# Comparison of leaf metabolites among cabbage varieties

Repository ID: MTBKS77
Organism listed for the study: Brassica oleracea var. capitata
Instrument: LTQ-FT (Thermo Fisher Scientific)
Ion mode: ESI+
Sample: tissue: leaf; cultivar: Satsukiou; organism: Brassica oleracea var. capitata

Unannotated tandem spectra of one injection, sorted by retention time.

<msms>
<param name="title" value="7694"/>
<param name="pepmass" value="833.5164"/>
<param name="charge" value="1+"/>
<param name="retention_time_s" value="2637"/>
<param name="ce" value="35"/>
<mz_array>809.8468 573.5876 751.3273 815.4006 719.2598 758.8425 317.3043 814.4089 589.5548 555.1658</mz_array>
<intensity_array>100 58 41 37 36 32 29 26 22 20</intensity_array>
</msms>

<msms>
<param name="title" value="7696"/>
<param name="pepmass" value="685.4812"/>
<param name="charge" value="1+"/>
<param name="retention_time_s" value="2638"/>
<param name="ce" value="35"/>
<mz_array>667.4667 573.4739 421.0267 587.4521 639.4013 605.9430 405.2980 600.5733 473.1127 575.1855</mz_array>
<intensity_array>100 87 44 43 43 43 39 35 31 25</intensity_array>
</msms>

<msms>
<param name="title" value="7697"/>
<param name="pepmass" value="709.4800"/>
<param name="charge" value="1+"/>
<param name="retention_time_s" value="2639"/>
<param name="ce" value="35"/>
<mz_array>597.4818</mz_array>
<intensity_array>100</intensity_array>
</msms>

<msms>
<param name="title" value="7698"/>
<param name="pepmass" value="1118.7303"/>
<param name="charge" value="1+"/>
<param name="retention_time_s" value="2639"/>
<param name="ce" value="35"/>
<mz_array>1091.7329 1008.6174 990.4644 970.6011 833.5250 928.8474 906.4646 722.7040 690.9424 1090.4608</mz_array>
<intensity_array>100 78 59 51 41 34 27 25 20 20</intensity_array>
</msms>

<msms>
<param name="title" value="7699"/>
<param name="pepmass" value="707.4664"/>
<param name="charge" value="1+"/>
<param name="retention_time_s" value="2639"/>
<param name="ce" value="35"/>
<mz_array>595.5300 613.5530 609.3550 521.8015 559.4626 689.0252</mz_array>
<intensity_array>100 7 6 6 5 3</intensity_array>
</msms>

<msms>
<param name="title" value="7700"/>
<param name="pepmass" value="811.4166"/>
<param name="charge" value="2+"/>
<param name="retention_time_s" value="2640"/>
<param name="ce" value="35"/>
<mz_array>737.0261 680.0945 736.3600 1165.6433 788.6495 666.1428 1164.5629 680.9166 723.1799 793.5688</mz_array>
<intensity_array>100 60 53 20 17 17 16 15 12 12</intensity_array>
</msms>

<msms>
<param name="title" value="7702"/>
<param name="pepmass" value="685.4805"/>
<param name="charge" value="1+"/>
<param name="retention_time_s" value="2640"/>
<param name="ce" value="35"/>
<mz_array>573.3083 587.4832 667.3369 513.0352 473.2608 642.2055 405.2994 597.1082 668.3502 335.1412</mz_array>
<intensity_array>100 86 80 31 28 27 27 26 24 21</intensity_array>
</msms>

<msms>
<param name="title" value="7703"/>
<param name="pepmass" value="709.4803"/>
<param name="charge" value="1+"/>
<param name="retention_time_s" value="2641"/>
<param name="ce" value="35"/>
<mz_array>597.3782</mz_array>
<intensity_array>100</intensity_array>
</msms>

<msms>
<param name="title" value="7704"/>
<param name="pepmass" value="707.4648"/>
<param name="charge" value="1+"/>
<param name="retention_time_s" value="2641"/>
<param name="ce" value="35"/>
<mz_array>595.5862 613.6906 594.9078 577.4149 562.9554</mz_array>
<intensity_array>100 8 7 6 3</intensity_array>
</msms>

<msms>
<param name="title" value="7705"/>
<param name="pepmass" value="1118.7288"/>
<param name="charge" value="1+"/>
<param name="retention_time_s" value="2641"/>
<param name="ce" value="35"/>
<mz_array>962.3621 1075.9113 963.0314 732.3463 807.9178 906.7572 1022.5813 749.6431 588.3564 1090.9553</mz_array>
<intensity_array>100 65 64 52 30 25 20 20 19 10</intensity_array>
</msms>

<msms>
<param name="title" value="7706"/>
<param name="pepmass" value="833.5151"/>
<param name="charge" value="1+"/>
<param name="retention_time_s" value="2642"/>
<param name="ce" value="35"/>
<mz_array>573.5453 815.3766 605.7175 555.1207 694.8310 801.4064 317.2525 720.8755 810.1248 313.3017</mz_array>
<intensity_array>100 83 47 45 39 36 35 35 35 34</intensity_array>
</msms>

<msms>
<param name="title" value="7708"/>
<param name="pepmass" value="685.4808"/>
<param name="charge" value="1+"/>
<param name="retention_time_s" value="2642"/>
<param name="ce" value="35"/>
<mz_array>573.5020 502.5984 429.1522 627.6529 587.1894 473.4849 625.2272 626.0259 425.2999 411.3741</mz_array>
<intensity_array>100 85 54 52 42 40 35 33 31 28</intensity_array>
</msms>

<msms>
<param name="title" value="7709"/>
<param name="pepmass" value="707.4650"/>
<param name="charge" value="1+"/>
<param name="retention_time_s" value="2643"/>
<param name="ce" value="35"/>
<mz_array>595.5343 613.5079 559.4646 507.6090 577.7303</mz_array>
<intensity_array>100 7 4 4 3</intensity_array>
</msms>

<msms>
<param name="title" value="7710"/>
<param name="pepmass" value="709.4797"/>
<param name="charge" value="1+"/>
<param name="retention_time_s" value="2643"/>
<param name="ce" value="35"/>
<mz_array>597.5823 596.4783 690.4077 691.2888 614.3411 695.2358 663.3450 559.3912</mz_array>
<intensity_array>100 48 5 5 4 3 3 3</intensity_array>
</msms>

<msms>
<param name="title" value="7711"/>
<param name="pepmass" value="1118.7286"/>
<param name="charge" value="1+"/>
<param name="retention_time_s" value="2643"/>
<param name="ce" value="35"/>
<mz_array>962.8309 919.4658 756.0104 1091.9231 1006.3657 707.7056 877.4983 1008.6117 921.5254 1058.1838</mz_array>
<intensity_array>100 63 50 49 43 43 40 34 21 16</intensity_array>
</msms>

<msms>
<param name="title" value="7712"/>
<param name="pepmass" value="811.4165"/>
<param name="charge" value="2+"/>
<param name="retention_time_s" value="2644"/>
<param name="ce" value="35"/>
<mz_array>736.6603 680.1317 788.1280 737.4884 666.1149 1164.5093 1165.5746 722.6900 680.9506 793.2529</mz_array>
<intensity_array>100 46 17 15 14 13 11 11 8 8</intensity_array>
</msms>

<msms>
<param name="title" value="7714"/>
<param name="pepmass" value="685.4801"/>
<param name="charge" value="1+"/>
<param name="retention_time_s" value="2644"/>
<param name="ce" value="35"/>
<mz_array>402.9052 573.6431 605.7720 652.7706 428.2411 625.6322 413.3010 502.4517 627.0409 317.6700</mz_array>
<intensity_array>100 63 43 31 31 26 26 25 23 22</intensity_array>
</msms>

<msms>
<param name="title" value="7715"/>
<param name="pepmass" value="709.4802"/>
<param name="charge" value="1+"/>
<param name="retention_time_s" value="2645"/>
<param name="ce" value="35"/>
<mz_array>597.5200 596.4790 691.5045 611.5494</mz_array>
<intensity_array>100 24 5 3</intensity_array>
</msms>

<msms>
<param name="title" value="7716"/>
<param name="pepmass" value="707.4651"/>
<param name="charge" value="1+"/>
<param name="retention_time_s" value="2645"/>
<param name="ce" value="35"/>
<mz_array>595.4985 613.6443 689.3700 539.6384 521.5408</mz_array>
<intensity_array>100 6 5 5 4</intensity_array>
</msms>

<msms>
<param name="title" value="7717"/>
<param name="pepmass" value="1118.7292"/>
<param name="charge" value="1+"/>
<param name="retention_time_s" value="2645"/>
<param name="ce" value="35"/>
<mz_array>1050.0166 1008.6973 1090.6526 602.4949 739.5650 965.8945 877.7915 1100.6932 1075.7083 1091.5306</mz_array>
<intensity_array>100 78 78 71 48 41 39 39 37 32</intensity_array>
</msms>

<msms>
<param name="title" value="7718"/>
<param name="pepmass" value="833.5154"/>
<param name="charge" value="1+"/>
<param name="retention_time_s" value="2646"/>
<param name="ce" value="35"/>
<mz_array>809.6539 573.3998 814.6369 815.3702 769.9570 818.2338 745.8619 433.4296 695.4495 317.2548</mz_array>
<intensity_array>100 73 48 36 33 31 31 24 22 22</intensity_array>
</msms>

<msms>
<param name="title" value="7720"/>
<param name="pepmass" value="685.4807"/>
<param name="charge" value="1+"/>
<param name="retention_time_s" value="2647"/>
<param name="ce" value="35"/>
<mz_array>573.3856 510.2499 383.2391 605.4828 587.3216 569.0347 251.0720 502.3607 567.6183 414.8630</mz_array>
<intensity_array>100 33 31 29 28 24 23 23 21 21</intensity_array>
</msms>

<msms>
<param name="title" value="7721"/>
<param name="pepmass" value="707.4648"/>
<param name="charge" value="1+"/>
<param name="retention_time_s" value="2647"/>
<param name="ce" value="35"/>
<mz_array>595.4927 613.4868 609.0085 559.6602 445.2542 503.5673 451.1372 689.4769</mz_array>
<intensity_array>100 10 5 5 4 4 4 3</intensity_array>
</msms>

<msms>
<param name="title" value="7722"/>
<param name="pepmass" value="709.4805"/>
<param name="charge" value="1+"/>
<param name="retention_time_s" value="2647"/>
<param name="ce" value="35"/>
<mz_array>597.5914 596.5571 579.5430</mz_array>
<intensity_array>100 10 3</intensity_array>
</msms>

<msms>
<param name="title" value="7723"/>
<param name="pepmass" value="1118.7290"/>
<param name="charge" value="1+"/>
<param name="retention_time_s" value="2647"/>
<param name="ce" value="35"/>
<mz_array>754.6328 964.3597 1091.8007 654.0538 877.6162 895.6892 1090.7960 795.7188 1008.9067 782.8520</mz_array>
<intensity_array>100 92 82 59 47 39 37 36 29 28</intensity_array>
</msms>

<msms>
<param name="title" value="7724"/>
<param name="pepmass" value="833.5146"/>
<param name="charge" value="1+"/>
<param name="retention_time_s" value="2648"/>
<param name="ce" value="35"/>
<mz_array>809.6049 573.4601 759.4116 810.5898 317.2752 572.7602 538.1603 559.4642 818.8438 721.4760</mz_array>
<intensity_array>100 97 60 47 44 38 36 31 31 27</intensity_array>
</msms>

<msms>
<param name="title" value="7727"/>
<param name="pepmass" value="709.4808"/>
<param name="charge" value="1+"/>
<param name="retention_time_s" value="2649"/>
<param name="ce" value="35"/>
<mz_array>597.5281 596.4919 611.3746 638.4802 690.6307 560.4946 613.3827 487.4406</mz_array>
<intensity_array>100 40 8 5 4 3 3 3</intensity_array>
</msms>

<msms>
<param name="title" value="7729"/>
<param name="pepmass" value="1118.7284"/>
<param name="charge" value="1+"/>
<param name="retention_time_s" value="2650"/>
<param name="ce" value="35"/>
<mz_array>1008.5460 1006.5658 1090.5643 1089.8569 985.7891</mz_array>
<intensity_array>100 59 38 25 13</intensity_array>
</msms>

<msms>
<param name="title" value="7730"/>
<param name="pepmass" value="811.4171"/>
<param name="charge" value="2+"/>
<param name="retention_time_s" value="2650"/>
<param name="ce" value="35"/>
<mz_array>737.0668 736.3597 680.5327 679.7896 788.1248 666.1780 1164.5569 1165.5663 722.6219 1065.5410</mz_array>
<intensity_array>100 79 54 38 31 21 21 16 16 11</intensity_array>
</msms>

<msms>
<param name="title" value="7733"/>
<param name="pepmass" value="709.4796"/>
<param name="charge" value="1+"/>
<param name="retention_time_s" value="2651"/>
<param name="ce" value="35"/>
<mz_array>597.4533 596.4102 611.6207 690.9027 614.3055 522.3940 691.5294 353.1902 214.1535 610.9741</mz_array>
<intensity_array>100 30 6 5 4 4 4 4 3 3</intensity_array>
</msms>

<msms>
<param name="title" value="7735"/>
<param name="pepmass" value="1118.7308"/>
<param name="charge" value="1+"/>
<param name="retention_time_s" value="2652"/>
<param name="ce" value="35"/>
<mz_array>1060.7400 457.4422 770.8112 962.3840 920.2266 910.5717 935.2479 895.3158 652.9744 1092.0800</mz_array>
<intensity_array>100 85 64 54 38 37 35 29 29 25</intensity_array>
</msms>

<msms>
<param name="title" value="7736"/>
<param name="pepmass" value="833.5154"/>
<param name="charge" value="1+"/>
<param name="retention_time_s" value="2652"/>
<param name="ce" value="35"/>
<mz_array>809.5845 573.4410 808.4011 554.5515 797.4387 702.4595 810.7652 317.1940 670.1014 802.0085</mz_array>
<intensity_array>100 59 34 31 28 27 26 25 25 23</intensity_array>
</msms>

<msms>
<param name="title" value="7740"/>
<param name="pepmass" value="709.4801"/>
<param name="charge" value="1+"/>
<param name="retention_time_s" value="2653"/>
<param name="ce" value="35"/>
<mz_array>597.5242 596.6010 579.6223</mz_array>
<intensity_array>100 13 3</intensity_array>
</msms>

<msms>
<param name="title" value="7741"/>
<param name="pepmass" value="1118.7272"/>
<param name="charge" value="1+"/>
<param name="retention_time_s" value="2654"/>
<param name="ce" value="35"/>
<mz_array>1091.6575 1008.7510 1062.4210 1090.8191 909.4749 601.1508 816.9358 1075.7026 477.4508 956.3075</mz_array>
<intensity_array>100 52 49 41 39 36 34 32 29 19</intensity_array>
</msms>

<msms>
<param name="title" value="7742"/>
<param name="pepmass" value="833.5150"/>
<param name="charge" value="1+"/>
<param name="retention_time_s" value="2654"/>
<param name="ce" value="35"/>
<mz_array>809.2839 810.4371 573.3847 560.3046 815.0728 317.1945 811.8336 787.5124 779.0095 694.6556</mz_array>
<intensity_array>100 96 73 57 51 50 44 34 29 24</intensity_array>
</msms>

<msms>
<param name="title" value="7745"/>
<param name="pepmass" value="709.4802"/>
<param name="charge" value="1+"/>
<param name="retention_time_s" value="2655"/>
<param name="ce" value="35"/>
<mz_array>597.4762 596.4581 691.4838 453.2134 561.2275 503.5219 614.3264</mz_array>
<intensity_array>100 47 12 5 4 4 3</intensity_array>
</msms>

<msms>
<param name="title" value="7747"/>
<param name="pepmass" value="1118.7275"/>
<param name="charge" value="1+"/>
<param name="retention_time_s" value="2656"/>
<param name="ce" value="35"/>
<mz_array>588.4822 765.4925 962.4377 910.7242 1008.4719 763.5486 491.9554 1082.2134 642.3653 999.8920</mz_array>
<intensity_array>100 42 31 30 30 30 20 17 13 13</intensity_array>
</msms>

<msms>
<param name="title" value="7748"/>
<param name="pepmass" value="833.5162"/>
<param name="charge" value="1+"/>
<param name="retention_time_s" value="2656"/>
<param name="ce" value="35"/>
<mz_array>573.4794 814.5723 808.9005 572.5015 815.4212 809.9044 746.4062 555.8535 478.8895 695.3162</mz_array>
<intensity_array>100 63 58 43 40 39 33 29 26 25</intensity_array>
</msms>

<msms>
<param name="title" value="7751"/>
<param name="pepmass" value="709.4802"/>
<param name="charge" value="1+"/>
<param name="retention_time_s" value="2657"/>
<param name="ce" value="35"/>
<mz_array>597.3718 691.3033</mz_array>
<intensity_array>100 3</intensity_array>
</msms>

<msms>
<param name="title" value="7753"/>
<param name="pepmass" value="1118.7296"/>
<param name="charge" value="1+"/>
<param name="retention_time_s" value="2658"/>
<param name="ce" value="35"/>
<mz_array>1091.7426 762.5457 1075.8804 593.3247 374.3090 905.5566 612.3868 978.6895 976.4684 588.6891</mz_array>
<intensity_array>100 92 69 32 30 30 30 29 28 22</intensity_array>
</msms>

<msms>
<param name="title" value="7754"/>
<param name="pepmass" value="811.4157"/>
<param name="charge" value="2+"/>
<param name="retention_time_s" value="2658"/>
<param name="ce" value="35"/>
<mz_array>736.5971 680.0870 737.4611 788.1089 1164.6108 722.6754 680.9650 1165.5466 793.2623 789.0372</mz_array>
<intensity_array>100 53 20 19 17 15 10 10 8 7</intensity_array>
</msms>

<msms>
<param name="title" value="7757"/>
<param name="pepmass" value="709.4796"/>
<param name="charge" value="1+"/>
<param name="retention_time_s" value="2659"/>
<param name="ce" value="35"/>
<mz_array>597.4813 596.4175 561.6455 554.8784 625.5881 611.4802 540.4664 453.3044 637.6745 690.4227</mz_array>
<intensity_array>100 44 5 5 5 4 4 4 4 3</intensity_array>
</msms>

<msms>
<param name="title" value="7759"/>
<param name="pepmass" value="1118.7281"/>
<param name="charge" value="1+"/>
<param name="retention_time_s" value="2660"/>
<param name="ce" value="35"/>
<mz_array>1091.8433 960.9193 877.9147 1008.2892 1078.0770 962.6830 1074.9512 852.4672 1060.4818 904.3633</mz_array>
<intensity_array>100 88 79 63 61 60 52 42 41 28</intensity_array>
</msms>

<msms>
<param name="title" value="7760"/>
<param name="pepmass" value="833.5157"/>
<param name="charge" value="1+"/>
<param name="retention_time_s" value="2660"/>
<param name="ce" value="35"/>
<mz_array>809.4692 573.4240 745.5062 317.3306 758.9373 815.1520 760.6171 810.7274 811.5424 814.4468</mz_array>
<intensity_array>100 53 52 40 35 31 30 23 23 22</intensity_array>
</msms>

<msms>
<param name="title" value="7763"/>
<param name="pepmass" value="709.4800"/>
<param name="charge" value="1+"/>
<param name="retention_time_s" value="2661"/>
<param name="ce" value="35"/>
<mz_array>597.5306 596.2375 691.5373 638.2527 690.7081</mz_array>
<intensity_array>100 10 6 5 4</intensity_array>
</msms>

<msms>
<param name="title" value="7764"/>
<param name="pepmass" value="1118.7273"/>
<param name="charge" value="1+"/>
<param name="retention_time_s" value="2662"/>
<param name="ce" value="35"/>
<mz_array>1091.5308 1074.3616 779.5502 930.7061 799.2689 692.4077 1075.4840 588.6666 749.5734 962.7168</mz_array>
<intensity_array>100 43 41 31 24 21 19 18 17 16</intensity_array>
</msms>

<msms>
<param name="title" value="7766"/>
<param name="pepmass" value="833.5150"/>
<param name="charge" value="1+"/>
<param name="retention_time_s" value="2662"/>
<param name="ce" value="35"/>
<mz_array>810.0554 573.4583 815.4326 814.5208 809.3253 606.4812 576.8887 800.7057 670.4365 681.3051</mz_array>
<intensity_array>100 55 43 37 36 29 28 23 22 22</intensity_array>
</msms>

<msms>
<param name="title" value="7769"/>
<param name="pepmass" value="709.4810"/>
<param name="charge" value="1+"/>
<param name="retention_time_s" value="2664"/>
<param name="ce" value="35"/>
<mz_array>597.5641 596.4515 690.5359 611.4041 691.3125 397.0808 676.0056 448.6768 682.3640 614.7924</mz_array>
<intensity_array>100 50 7 7 4 4 4 4 4 4</intensity_array>
</msms>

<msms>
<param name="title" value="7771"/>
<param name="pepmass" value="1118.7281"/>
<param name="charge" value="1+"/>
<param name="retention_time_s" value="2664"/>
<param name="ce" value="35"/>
<mz_array>886.8987 1100.8676 846.7247 763.0397 835.2615 877.5029 732.6614 1101.8790 1075.1902 1090.4769</mz_array>
<intensity_array>100 99 90 87 83 80 76 70 68 67</intensity_array>
</msms>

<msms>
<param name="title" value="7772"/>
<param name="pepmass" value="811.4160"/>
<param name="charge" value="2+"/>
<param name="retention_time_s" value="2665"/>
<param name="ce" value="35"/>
<mz_array>736.6227 680.1509 788.2541 737.4180 666.1140 1164.6149 1165.5500 722.6573 793.6254 681.1171</mz_array>
<intensity_array>100 51 20 18 14 14 11 10 8 8</intensity_array>
</msms>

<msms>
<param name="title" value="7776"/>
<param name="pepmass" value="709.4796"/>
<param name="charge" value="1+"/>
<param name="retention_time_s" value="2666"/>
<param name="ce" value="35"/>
<mz_array>597.5593 596.4898 691.1718 595.7941</mz_array>
<intensity_array>100 15 5 4</intensity_array>
</msms>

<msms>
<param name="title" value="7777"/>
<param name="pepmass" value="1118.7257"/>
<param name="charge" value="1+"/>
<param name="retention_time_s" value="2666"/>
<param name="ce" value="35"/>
<mz_array>877.6300 1008.6864 836.0282 720.7712 722.8171 980.8445 781.1058 794.4122 1089.9563 782.3331</mz_array>
<intensity_array>100 92 86 67 49 45 45 45 31 31</intensity_array>
</msms>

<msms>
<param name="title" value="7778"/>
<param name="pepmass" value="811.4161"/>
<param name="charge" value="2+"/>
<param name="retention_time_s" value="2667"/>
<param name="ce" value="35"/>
<mz_array>736.6548 680.1628 737.4423 788.3127 1165.6112 1164.6018 680.9409 666.4798 723.0745 1066.5845</mz_array>
<intensity_array>100 58 22 19 16 14 12 12 10 8</intensity_array>
</msms>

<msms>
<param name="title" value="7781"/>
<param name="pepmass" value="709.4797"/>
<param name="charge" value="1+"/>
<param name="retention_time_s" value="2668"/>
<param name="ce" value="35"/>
<mz_array>597.5672 596.4217 630.5536 611.4811 610.6844 620.3732 690.6269 691.4362 614.4901 578.1907</mz_array>
<intensity_array>100 34 8 6 4 4 4 4 3 3</intensity_array>
</msms>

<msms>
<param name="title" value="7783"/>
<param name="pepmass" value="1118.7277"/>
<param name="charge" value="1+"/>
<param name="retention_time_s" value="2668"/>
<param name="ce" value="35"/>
<mz_array>821.3202 908.0342 704.1381 722.6075 654.4731 843.5905 1008.6445 1091.5642 606.3398 662.6600</mz_array>
<intensity_array>100 89 82 77 70 65 55 47 44 43</intensity_array>
</msms>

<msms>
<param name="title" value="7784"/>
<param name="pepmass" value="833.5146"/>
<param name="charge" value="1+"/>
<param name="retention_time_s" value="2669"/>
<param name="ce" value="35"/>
<mz_array>809.7420 573.3574 815.3538 745.4842 810.4733 759.0086 808.6246 814.3188 317.2862 448.1584</mz_array>
<intensity_array>100 96 80 61 53 51 48 45 37 36</intensity_array>
</msms>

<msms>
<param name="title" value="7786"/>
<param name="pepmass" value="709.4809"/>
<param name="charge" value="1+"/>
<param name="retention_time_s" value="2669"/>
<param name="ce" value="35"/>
<mz_array>597.4332 691.3380 579.5019</mz_array>
<intensity_array>100 4 4</intensity_array>
</msms>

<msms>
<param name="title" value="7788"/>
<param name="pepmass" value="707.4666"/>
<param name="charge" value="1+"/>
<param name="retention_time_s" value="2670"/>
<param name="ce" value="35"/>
<mz_array>595.4807 609.4269 613.5162 317.2410 573.5483 675.8781</mz_array>
<intensity_array>100 11 6 5 4 3</intensity_array>
</msms>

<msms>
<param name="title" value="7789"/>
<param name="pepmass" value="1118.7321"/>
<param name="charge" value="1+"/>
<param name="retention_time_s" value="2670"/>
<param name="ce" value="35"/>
<mz_array>852.4800 962.4187 1091.6366 455.9646 895.6958 1008.7336 910.0781 880.6621 410.3453 524.2997</mz_array>
<intensity_array>100 82 74 73 62 52 48 27 19 15</intensity_array>
</msms>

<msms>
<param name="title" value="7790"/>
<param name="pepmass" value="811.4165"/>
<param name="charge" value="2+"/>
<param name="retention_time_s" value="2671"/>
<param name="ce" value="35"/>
<mz_array>736.6537 680.1201 737.5114 788.6642 1164.5553 666.1359 722.6899 1165.5889 787.8821 680.9426</mz_array>
<intensity_array>100 44 13 13 13 12 11 11 8 7</intensity_array>
</msms>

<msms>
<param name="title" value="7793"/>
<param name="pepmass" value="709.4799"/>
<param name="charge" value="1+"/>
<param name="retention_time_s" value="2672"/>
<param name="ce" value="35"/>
<mz_array>597.4801 596.4914 611.4792 690.8109 630.2957 691.5961</mz_array>
<intensity_array>100 40 8 6 5 4</intensity_array>
</msms>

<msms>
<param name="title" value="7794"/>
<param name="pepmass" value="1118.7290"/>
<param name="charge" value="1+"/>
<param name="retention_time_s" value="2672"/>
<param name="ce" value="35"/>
<mz_array>1008.8135 863.6561 653.5419 775.5645 920.5878 704.7228 1088.8424 1091.8580 571.4432 986.7119</mz_array>
<intensity_array>100 82 47 44 44 42 39 38 37 36</intensity_array>
</msms>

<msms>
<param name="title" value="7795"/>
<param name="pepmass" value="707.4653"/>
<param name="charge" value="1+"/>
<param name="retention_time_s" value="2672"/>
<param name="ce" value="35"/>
<mz_array>595.4339 608.9197 498.0788 577.5504 487.4391</mz_array>
<intensity_array>100 5 4 3 3</intensity_array>
</msms>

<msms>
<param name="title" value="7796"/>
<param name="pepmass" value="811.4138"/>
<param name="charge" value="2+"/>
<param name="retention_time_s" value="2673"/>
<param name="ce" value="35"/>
<mz_array>736.6008 680.1024 737.4855 788.1820 1164.5779 681.0339 666.1707 723.1006 1165.6492 1065.5483</mz_array>
<intensity_array>100 47 20 15 12 10 10 9 9 7</intensity_array>
</msms>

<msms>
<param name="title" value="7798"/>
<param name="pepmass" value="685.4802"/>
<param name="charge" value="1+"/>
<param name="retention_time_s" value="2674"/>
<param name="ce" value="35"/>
<mz_array>587.4185 573.1777 271.3277 403.8710 606.8073 425.3582 667.2426 443.0168 253.2323 341.4047</mz_array>
<intensity_array>100 79 69 66 60 48 41 38 37 32</intensity_array>
</msms>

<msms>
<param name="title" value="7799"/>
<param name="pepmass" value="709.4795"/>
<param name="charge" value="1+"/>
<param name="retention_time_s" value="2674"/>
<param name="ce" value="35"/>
<mz_array>597.6214 596.9435 691.1572 579.4510</mz_array>
<intensity_array>100 28 6 3</intensity_array>
</msms>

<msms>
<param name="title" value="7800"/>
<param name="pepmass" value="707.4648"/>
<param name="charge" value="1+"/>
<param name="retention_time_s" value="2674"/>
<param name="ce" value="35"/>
<mz_array>595.5343 613.5900 609.4919 503.2408 689.3790 675.2867 411.3229 397.4705 651.3506</mz_array>
<intensity_array>100 13 7 6 5 5 3 3 3</intensity_array>
</msms>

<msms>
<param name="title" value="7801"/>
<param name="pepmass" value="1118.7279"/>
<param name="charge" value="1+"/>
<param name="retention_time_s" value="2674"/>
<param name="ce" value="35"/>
<mz_array>1091.4720 1089.5258 1003.5341 828.7679 1075.8530 801.4155 616.4872 961.5189 962.3097 1074.8977</mz_array>
<intensity_array>100 55 41 30 29 22 21 21 16 14</intensity_array>
</msms>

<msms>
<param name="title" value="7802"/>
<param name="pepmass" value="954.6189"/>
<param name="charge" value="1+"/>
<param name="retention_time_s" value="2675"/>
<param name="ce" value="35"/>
<mz_array>936.3049 825.2935 613.4408 824.5792 807.4259 677.5537 535.6455 879.4732 695.7190 397.4216</mz_array>
<intensity_array>100 51 46 34 28 16 16 16 15 15</intensity_array>
</msms>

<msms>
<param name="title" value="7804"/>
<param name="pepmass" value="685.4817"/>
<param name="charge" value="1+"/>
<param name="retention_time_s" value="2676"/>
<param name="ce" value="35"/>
<mz_array>573.5258 429.9260 627.2049 395.0604 653.5142 520.5070 587.2139 447.1099 606.3801 426.0779</mz_array>
<intensity_array>100 21 20 17 17 15 15 11 10 9</intensity_array>
</msms>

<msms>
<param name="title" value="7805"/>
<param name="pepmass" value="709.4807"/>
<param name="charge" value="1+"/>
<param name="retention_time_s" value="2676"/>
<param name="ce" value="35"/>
<mz_array>597.5759 596.7579 691.5821</mz_array>
<intensity_array>100 12 4</intensity_array>
</msms>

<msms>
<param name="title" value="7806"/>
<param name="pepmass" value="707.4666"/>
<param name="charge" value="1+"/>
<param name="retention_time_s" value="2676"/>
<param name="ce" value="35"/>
<mz_array>595.5487 689.5559 613.5204 573.6742 559.4321 301.1976 609.4655 539.6657</mz_array>
<intensity_array>100 15 8 4 4 4 3 3</intensity_array>
</msms>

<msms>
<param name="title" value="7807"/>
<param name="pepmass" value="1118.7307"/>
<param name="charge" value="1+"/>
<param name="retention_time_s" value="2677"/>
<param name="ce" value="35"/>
<mz_array>1091.6943 906.5537 877.7224 1008.6321 600.5154 588.8634 995.8528 942.6476 752.5651 732.5864</mz_array>
<intensity_array>100 69 56 52 47 47 41 41 39 31</intensity_array>
</msms>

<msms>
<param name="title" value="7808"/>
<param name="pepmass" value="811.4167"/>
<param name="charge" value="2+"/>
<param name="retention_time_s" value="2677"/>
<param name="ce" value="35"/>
<mz_array>736.6622 680.1366 737.4728 722.7504 1165.5986 788.6754 1164.5393 666.2252 681.0370 787.8311</mz_array>
<intensity_array>100 53 24 16 16 15 13 10 8 7</intensity_array>
</msms>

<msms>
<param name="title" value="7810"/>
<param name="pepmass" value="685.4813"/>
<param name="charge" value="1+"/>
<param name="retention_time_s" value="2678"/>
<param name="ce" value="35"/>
<mz_array>653.5372 605.8127 587.4006 317.2126 419.4935 573.5292 260.9678 649.5632 591.3285 658.0283</mz_array>
<intensity_array>100 84 64 63 61 61 39 37 34 33</intensity_array>
</msms>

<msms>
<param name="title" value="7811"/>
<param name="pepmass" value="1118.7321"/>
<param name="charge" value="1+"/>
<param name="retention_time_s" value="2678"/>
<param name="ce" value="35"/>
<mz_array>1091.6876 1000.6514 962.5936 782.1253 828.6243 1089.9771 781.3356 1012.5994 1100.7616 764.2388</mz_array>
<intensity_array>100 71 55 50 44 43 40 37 36 34</intensity_array>
</msms>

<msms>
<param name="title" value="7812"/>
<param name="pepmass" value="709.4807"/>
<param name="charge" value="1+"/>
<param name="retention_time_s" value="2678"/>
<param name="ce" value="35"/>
<mz_array>597.5296 596.5386 663.3489 691.4599 352.3974 690.3525 611.7474 574.2236 595.5150 560.9150</mz_array>
<intensity_array>100 24 6 6 5 5 4 4 3 3</intensity_array>
</msms>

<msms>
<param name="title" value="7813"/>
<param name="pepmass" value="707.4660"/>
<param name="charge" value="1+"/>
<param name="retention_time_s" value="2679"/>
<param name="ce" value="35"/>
<mz_array>595.4359 609.5363 521.5616</mz_array>
<intensity_array>100 7 3</intensity_array>
</msms>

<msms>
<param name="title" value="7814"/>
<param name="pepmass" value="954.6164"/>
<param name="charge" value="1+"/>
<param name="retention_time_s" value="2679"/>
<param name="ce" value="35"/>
<mz_array>936.3647 613.6253 825.4578 824.8555 879.3829 699.1875 807.2186 308.0262 467.4266 327.7599</mz_array>
<intensity_array>100 64 46 26 24 22 21 20 19 12</intensity_array>
</msms>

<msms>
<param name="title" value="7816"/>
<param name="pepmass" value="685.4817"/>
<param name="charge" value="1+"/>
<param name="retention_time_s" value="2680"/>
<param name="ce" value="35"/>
<mz_array>573.2658 587.4380 667.4224 605.7795 317.3366 502.8284 413.2968 628.7309 405.2018 627.3890</mz_array>
<intensity_array>100 91 58 48 43 35 33 31 23 22</intensity_array>
</msms>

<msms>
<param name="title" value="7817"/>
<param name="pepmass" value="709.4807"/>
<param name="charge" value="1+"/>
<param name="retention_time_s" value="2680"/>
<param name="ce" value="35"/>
<mz_array>597.4777 596.5652 691.5082 579.4786</mz_array>
<intensity_array>100 11 4 3</intensity_array>
</msms>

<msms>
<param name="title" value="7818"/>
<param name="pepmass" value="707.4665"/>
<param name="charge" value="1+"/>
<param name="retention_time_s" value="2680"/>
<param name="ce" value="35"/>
<mz_array>595.4487 613.6293 573.5327 609.4156</mz_array>
<intensity_array>100 4 4 4</intensity_array>
</msms>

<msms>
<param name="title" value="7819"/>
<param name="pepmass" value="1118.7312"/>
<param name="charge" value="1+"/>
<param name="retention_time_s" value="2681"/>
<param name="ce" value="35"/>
<mz_array>1091.8840 876.9312 1008.6165 683.6799 799.6066 1090.9448 635.5905 1005.3883 477.4588 938.8864</mz_array>
<intensity_array>100 33 28 24 23 18 16 15 14 12</intensity_array>
</msms>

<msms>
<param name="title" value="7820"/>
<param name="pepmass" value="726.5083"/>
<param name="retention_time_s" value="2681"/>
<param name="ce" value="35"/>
<mz_array>658.2778 708.3638 431.9103 664.4817 500.4073 371.9474 488.3229 455.1146 631.5389 666.9752</mz_array>
<intensity_array>100 97 95 60 59 38 36 36 35 31</intensity_array>
</msms>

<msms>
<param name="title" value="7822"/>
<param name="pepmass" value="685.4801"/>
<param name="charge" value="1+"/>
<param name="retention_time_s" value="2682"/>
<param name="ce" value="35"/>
<mz_array>573.5378 666.7254 609.4905 334.1999 606.3295 627.6156 667.4671 346.8665 629.2488 587.6650</mz_array>
<intensity_array>100 53 49 44 40 33 32 32 30 30</intensity_array>
</msms>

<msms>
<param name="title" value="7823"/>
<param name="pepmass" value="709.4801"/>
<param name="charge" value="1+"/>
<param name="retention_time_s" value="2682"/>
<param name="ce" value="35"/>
<mz_array>597.6115 596.7070 611.5977 691.3706</mz_array>
<intensity_array>100 6 4 3</intensity_array>
</msms>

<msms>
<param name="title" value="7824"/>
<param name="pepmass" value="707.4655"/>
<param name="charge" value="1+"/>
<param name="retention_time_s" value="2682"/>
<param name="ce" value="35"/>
<mz_array>595.4856 613.6575 689.5738 451.4726 521.7596</mz_array>
<intensity_array>100 4 4 4 3</intensity_array>
</msms>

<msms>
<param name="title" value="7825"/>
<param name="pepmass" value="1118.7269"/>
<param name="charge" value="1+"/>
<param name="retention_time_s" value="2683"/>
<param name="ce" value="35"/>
<mz_array>782.5173 840.5408 877.2274 880.8485 1008.5754 1061.8086 892.5389 991.5469 658.2471 1091.5559</mz_array>
<intensity_array>100 68 58 55 48 40 24 22 18 17</intensity_array>
</msms>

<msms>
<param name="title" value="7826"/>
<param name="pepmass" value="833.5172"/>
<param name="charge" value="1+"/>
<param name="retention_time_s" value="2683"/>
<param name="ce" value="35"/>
<mz_array>809.7385 573.3958 814.7372 815.6070 819.5926 801.5674 796.5667 721.4822 595.3720 480.3105</mz_array>
<intensity_array>100 47 38 38 28 25 25 21 21 18</intensity_array>
</msms>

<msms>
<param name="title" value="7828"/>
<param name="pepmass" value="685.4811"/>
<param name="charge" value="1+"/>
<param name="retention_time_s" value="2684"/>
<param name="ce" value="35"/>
<mz_array>587.4201 573.3066 653.6124 666.5048 605.7512 531.4687 483.2296 503.3884 625.5629 502.4821</mz_array>
<intensity_array>100 91 74 61 40 39 35 34 33 33</intensity_array>
</msms>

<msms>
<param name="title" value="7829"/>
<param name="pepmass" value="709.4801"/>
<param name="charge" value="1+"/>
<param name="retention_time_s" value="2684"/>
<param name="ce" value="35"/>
<mz_array>597.5128 596.4910 578.6696 690.5150 397.2496</mz_array>
<intensity_array>100 45 4 4 3</intensity_array>
</msms>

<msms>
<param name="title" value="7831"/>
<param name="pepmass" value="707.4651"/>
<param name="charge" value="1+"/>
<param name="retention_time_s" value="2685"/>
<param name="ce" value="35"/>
<mz_array>595.5725 609.3743 627.5968 525.2847 613.5224 577.4559 610.0476 475.3858 573.5587 643.2682</mz_array>
<intensity_array>100 12 7 5 5 4 4 3 3 3</intensity_array>
</msms>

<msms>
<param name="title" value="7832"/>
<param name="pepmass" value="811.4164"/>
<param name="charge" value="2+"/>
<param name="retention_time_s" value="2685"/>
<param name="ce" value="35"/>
<mz_array>736.6221 680.1480 737.4948 1165.5649 666.1336 788.6339 1164.5417 681.0163 793.2125 722.9052</mz_array>
<intensity_array>100 44 22 15 14 13 12 12 9 7</intensity_array>
</msms>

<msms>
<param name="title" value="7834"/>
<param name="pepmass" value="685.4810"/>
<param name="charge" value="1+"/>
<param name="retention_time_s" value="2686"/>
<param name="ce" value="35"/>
<mz_array>667.0821 573.5684 587.3654 297.3655 347.1307 568.6870 470.4484 387.2171 591.9393 441.1929</mz_array>
<intensity_array>100 50 40 35 33 25 22 22 21 17</intensity_array>
</msms>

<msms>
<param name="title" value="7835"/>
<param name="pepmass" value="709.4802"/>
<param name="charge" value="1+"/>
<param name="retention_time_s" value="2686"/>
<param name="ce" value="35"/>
<mz_array>597.5494 596.4716 691.5417</mz_array>
<intensity_array>100 15 3</intensity_array>
</msms>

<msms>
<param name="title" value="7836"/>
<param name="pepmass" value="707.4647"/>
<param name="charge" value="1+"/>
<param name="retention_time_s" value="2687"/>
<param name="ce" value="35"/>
<mz_array>595.5603 609.5045 689.3833 539.5521</mz_array>
<intensity_array>100 4 4 4</intensity_array>
</msms>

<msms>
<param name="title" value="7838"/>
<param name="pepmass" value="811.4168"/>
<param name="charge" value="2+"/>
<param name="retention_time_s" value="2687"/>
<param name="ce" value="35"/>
<mz_array>736.6223 680.1219 737.4955 1164.6162 788.1417 722.6658 1165.6322 793.6086 681.0772 1065.4639</mz_array>
<intensity_array>100 48 16 16 15 12 10 9 7 7</intensity_array>
</msms>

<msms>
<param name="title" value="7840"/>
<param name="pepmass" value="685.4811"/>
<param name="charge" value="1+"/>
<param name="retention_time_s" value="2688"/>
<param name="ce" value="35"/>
<mz_array>573.3351 587.5548 627.5520 345.1746 317.3580 299.1357 347.3652 572.2293 473.4360 453.3225</mz_array>
<intensity_array>100 36 26 22 21 16 16 14 13 9</intensity_array>
</msms>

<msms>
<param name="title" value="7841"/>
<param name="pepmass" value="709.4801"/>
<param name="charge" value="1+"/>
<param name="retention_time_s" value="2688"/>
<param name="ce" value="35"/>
<mz_array>597.3942 579.5404</mz_array>
<intensity_array>100 3</intensity_array>
</msms>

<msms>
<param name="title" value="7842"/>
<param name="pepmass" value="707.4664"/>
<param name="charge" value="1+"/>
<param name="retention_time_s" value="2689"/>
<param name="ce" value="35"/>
<mz_array>595.5571 609.5693 689.3925 613.4666 559.4171 521.5887 573.3958</mz_array>
<intensity_array>100 6 6 6 5 3 3</intensity_array>
</msms>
